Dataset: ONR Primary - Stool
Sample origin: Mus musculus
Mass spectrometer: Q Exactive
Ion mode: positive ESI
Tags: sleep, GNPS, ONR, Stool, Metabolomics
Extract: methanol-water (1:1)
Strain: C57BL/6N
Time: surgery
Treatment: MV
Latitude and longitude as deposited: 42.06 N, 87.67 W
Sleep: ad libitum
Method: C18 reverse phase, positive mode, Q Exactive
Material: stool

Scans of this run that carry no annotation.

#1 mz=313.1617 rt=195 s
#m/z	height
313.1604	999
295.2047	33
267.1746	50
249.0426	43
173.0955	32
149.0599	26
133.1013	27
108.0514	27
105.0704	34
84.0809	59
81.0698	42
79.0545	25
71.0854	22
70.0655	41
55.8926	23
53.0538	19

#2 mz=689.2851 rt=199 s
#m/z	height
670.6766	43
591.3131	200
466.2360	84
345.1770	53
344.1727	999
343.1649	520
299.1412	48
286.1132	42
181.0011	39
164.0693	40
114.8716	35
99.9746	42
87.0490	35
83.0860	58
70.0653	36

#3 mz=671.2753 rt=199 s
#m/z	height
671.2811	34
535.9005	23
467.2423	41
466.2329	108
448.4580	28
441.6592	29
381.1109	23
344.1715	143
343.1650	999
301.1547	40
298.9408	25
290.7310	24
224.8932	27
180.1028	36
145.8895	23
112.9566	26
84.0810	29
79.0205	22
61.9393	21
60.0639	22

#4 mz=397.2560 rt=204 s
#m/z	height
397.2579	999
379.1711	35
378.2822	43
319.2199	22
272.1286	31
231.9439	28
159.1167	20
125.0957	22
95.0855	21
93.0696	24
84.0808	24
79.9719	19
72.0810	35
70.0654	39
59.0496	23

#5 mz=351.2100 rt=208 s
#m/z	height
333.2086	676
250.1807	856
157.1009	749
135.0809	999
109.0645	648
107.0854	988
84.0811	868
83.0497	660
71.0854	631
69.0697	536

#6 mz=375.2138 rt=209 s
#m/z	height
368.1173	647
275.1748	873
274.2565	496
161.0962	691
133.1015	764
126.0909	528
123.0809	594
109.1006	564
107.0854	566
105.0695	685
95.0857	800
84.0810	999
83.0856	787

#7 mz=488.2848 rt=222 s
#m/z	height
488.2909	192
356.2083	46
196.1080	999
185.1312	30
184.1090	57
178.0974	297
159.1162	40
143.0852	42
135.0807	34
119.0855	38
110.0712	126
107.0854	38
93.0698	35

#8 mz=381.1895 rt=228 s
#m/z	height
363.1758	714
246.7515	580
177.0548	996
131.0854	628
119.0855	710
109.1010	568
107.0854	748
105.0699	829
84.0808	999
79.0544	515
70.0655	598

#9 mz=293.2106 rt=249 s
#m/z	height
293.2083	999
275.2003	352
249.1460	94
223.1328	103
192.1752	159
177.1269	76
173.1324	85
168.1021	238
163.1118	158
159.1166	103
151.1116	444
149.0963	128
145.1007	95
137.0962	105
137.0596	128
133.1012	105
131.0857	97
121.1011	94
119.0854	110
109.1011	105
109.0649	80
108.0807	92
107.0853	153
105.0697	77
101.0598	82
95.0853	194
95.0491	299
93.0698	121
91.0542	75
83.0857	116
81.0700	182
79.0545	113
71.0858	86
69.0701	91
67.0546	160
55.0547	139

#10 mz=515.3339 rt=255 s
#m/z	height
515.3336	999
482.7367	73
451.2399	103
450.2389	66
392.1704	64
278.0072	65
118.0849	56
84.0809	101
69.0320	65

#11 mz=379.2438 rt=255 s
#m/z	height
361.2372	540
285.2159	442
173.1322	493
171.1164	621
169.1029	423
149.1325	474
136.0619	999
131.0857	542
128.0625	406
123.1172	399
121.1013	567
119.0857	819
105.0700	607
95.0861	413
93.0697	459
86.8775	459
81.0701	810
72.0809	380
55.0547	617
54.9251	324

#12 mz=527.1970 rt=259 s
#m/z	height
527.1981	252
509.1886	90
491.1733	24
447.2410	255
430.2367	49
429.2297	289
412.2259	56
411.2203	381
393.2096	202
332.0836	72
331.0807	999
316.0586	22
315.0485	120

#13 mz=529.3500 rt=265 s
#m/z	height
495.8775	419
482.3259	470
333.0881	689
332.0853	698
293.2094	573
236.1495	999
132.8382	420
121.0648	361
107.0853	531
67.0545	406

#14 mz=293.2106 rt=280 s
#m/z	height
293.2066	999
291.1526	66
275.2006	348
223.1325	183
177.1273	169
168.1015	322
165.1271	114
163.1114	252
159.1169	146
151.1116	940
149.0959	158
147.1173	92
145.1010	119
137.0961	162
133.1008	149
125.0960	109
123.0801	157
121.1009	214
119.0854	168
109.1011	194
109.0648	131
108.0807	117
107.0854	136
105.0697	67
99.0804	177
95.0855	311
95.0491	612
93.0696	230
83.0856	148
81.0698	243
81.0336	66
79.0545	169
71.0857	173
69.0701	154
67.0545	135
55.0547	173

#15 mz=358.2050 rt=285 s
#m/z	height
358.2054	40
353.1999	137
336.1922	87
335.1887	999
318.1817	40
317.2148	22
317.1781	484
311.2766	102
293.2675	43
95.0856	59
81.0700	38
56.9652	41

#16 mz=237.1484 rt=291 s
#m/z	height
237.1465	744
219.1378	480
201.1270	108
199.2552	67
193.1589	89
191.1429	999
177.1272	337
173.1319	123
157.0705	64
137.0960	128
135.0808	98
121.1010	107
121.0650	103
109.1014	90
109.0648	254
107.0857	114
107.0491	147
95.0856	402
95.0494	61
93.0702	82
81.0701	294
79.0546	69
73.9872	57
67.0544	133
57.0703	110

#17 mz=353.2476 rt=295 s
#m/z	height
335.2373	999
317.2251	134
253.1953	129
252.1875	140
237.1642	143
225.1642	265
223.1488	259
211.1481	344
199.1486	371
197.1323	347
185.1328	238
183.1171	367
175.1118	134
173.1323	279
171.1169	386
169.1013	263
161.1327	119
159.1169	745
157.1012	688
147.1169	378
145.1011	345
143.0854	115
141.0115	225
135.1171	235
133.1014	297
131.0857	312
123.0805	130
121.1012	333
119.0857	243
115.0323	618
109.1013	230
107.0858	298
105.0702	253
95.0856	508
93.0700	312
81.0701	365

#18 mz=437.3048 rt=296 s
#m/z	height
437.3020	999
419.2918	234
391.3006	119
267.2059	229
231.1380	152
204.1743	373
203.1418	134
201.1634	277
199.1482	238
189.1637	269
189.1267	134
187.1479	606
185.1323	327
183.1159	86
175.1478	397
173.1324	377
171.1164	194
163.1479	94
161.1324	326
159.1167	987
157.1009	195
149.1323	208
147.1166	267
145.1010	390
135.1164	125
133.1010	290
131.0852	95
121.1011	252
119.0854	361
109.1011	163
107.0855	292
105.0698	193
97.1009	109
95.0854	416
93.0698	157
81.0700	214

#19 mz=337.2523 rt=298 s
#m/z	height
337.2494	607
319.2426	595
268.0781	50
229.1576	67
228.1459	60
227.1431	555
223.1476	91
210.7952	57
209.1323	999
185.1320	80
183.1163	70
155.9008	51
147.1160	68
145.1017	61
135.1166	56
133.1014	50
123.1163	70
121.1009	63
119.0855	85
109.1016	59
107.0859	61
95.0854	101
81.0700	125
78.0659	50
64.9671	44

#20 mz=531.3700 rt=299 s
#m/z	height
423.4014	452
416.9334	460
407.1040	748
314.8206	457
225.1091	999
95.0853	512
79.0334	465
63.0579	318

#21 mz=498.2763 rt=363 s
#m/z	height
498.2701	999
124.0395	43
95.0859	43
80.9607	39
74.1066	39

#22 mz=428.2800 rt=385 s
#m/z	height
428.2855	745
409.3463	210
273.2208	77
229.1953	136
220.1771	68
219.1748	216
215.1804	110
205.1589	188
202.1670	197
201.1637	999
193.1586	178
189.1635	261
187.1488	250
177.1640	282
175.1481	344
173.1320	226
163.1483	131
161.1324	389
159.1170	253
149.1322	237
149.0960	400
147.1163	301
145.1009	263
135.1168	313
133.1009	285
131.0855	74
123.1169	157
121.1009	499
119.0855	288
109.1011	449
107.0855	369
105.0697	277
97.0649	166
95.0854	580
93.0700	209
81.0700	360

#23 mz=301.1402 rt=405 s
#m/z	height
301.1389	999
273.1596	103
259.1449	33
244.9867	29
242.1418	35
202.8297	31
144.8674	25
95.0854	39
89.0333	24
87.8912	23
65.0831	23

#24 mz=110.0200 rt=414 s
#m/z	height
97.0094	26
96.0092	93
90.9475	27
88.0042	57
87.0040	999
86.0065	21
77.9989	137
72.9373	28
67.0545	41

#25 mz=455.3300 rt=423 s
#m/z	height
455.3340	999
363.2864	25
115.0365	328

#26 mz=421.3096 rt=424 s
#m/z	height
421.3072	999
375.3061	169
255.2112	82
239.1806	59
233.1535	59
229.1234	75
213.1644	186
203.1795	136
201.1632	315
199.1484	291
189.1642	83
187.1477	277
185.1322	274
183.1183	150
177.1645	74
175.1478	243
173.1325	463
171.1168	133
169.1019	143
163.1485	62
161.1331	188
159.1173	160
149.1327	72
147.1171	83
145.1007	281
135.1174	71
133.1015	157
131.0857	73
121.1013	196
119.0853	295
109.1014	193
107.0857	147
105.0698	69
95.0853	308
93.0704	61
81.0703	187

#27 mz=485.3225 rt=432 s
#m/z	height
485.3228	411
442.8575	51
335.3971	53
321.2752	999
187.0364	868
107.9596	42

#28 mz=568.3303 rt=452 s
#m/z	height
563.3290	78
552.3347	52
546.3214	198
545.3136	999
527.3066	101
517.3167	59
450.4682	54
141.9404	44
116.9838	47

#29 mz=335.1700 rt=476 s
#m/z	height
335.1665	999
333.1504	345
331.1356	102
291.9898	17
285.1293	25
283.1138	30
243.0669	21
237.0571	25
213.1379	15
168.8400	16
146.8743	16
128.9634	23
90.9477	64
88.9682	20
81.0700	36
72.9373	40
55.9348	26
54.0138	12

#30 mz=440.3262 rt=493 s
#m/z	height
440.3258	999
426.7669	61
305.2823	95
290.2745	51
158.0342	192
90.9061	52
81.0698	47

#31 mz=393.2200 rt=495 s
#m/z	height
360.1402	27
352.1940	56
347.1883	407
330.1817	55
329.1770	999
327.1607	125
311.1648	228
309.1508	299
307.1359	150
305.1203	27
86.9807	22
67.8992	24

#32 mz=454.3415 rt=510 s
#m/z	height
454.3410	999
305.2816	58
172.0493	169
167.9971	33

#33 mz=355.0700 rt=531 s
#m/z	height
355.0700	379
331.3011	23
313.2916	41
308.9014	36
303.0201	72
286.0103	92
285.0089	636
268.9780	112
147.0839	21
131.0883	110
117.0729	104
113.9638	24
97.1017	22
95.0159	213
93.0365	164
91.0574	999
79.0211	108
77.0054	85
75.0263	96
73.0470	330
71.0857	44
61.0108	82

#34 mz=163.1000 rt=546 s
#m/z	height
163.0978	319
154.9904	33
133.9534	39
131.9743	420
123.0789	22
122.0711	27
113.9637	999
107.9501	25
90.9477	139
72.9374	310
71.9404	21
71.9296	39
55.9348	25

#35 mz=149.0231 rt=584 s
#m/z	height
149.0233	999
121.0282	259

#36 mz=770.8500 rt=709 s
#m/z	height
634.2870	33
608.0348	33
560.9082	30
362.9268	133
226.9515	999
200.0711	32
195.9840	28
158.9640	507
90.9765	363

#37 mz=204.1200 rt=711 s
#m/z	height
187.0980	40
163.0977	49
162.1025	31
154.9901	81
131.9742	414
130.9772	40
122.0712	58
113.9636	999
112.9666	129
90.9477	34
72.9373	87

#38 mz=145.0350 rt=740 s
#m/z	height
145.0355	21
126.9554	26
122.0191	999
121.9661	219
104.0085	23
103.9555	30
102.9701	27
97.0075	84
84.9597	186
62.9294	41
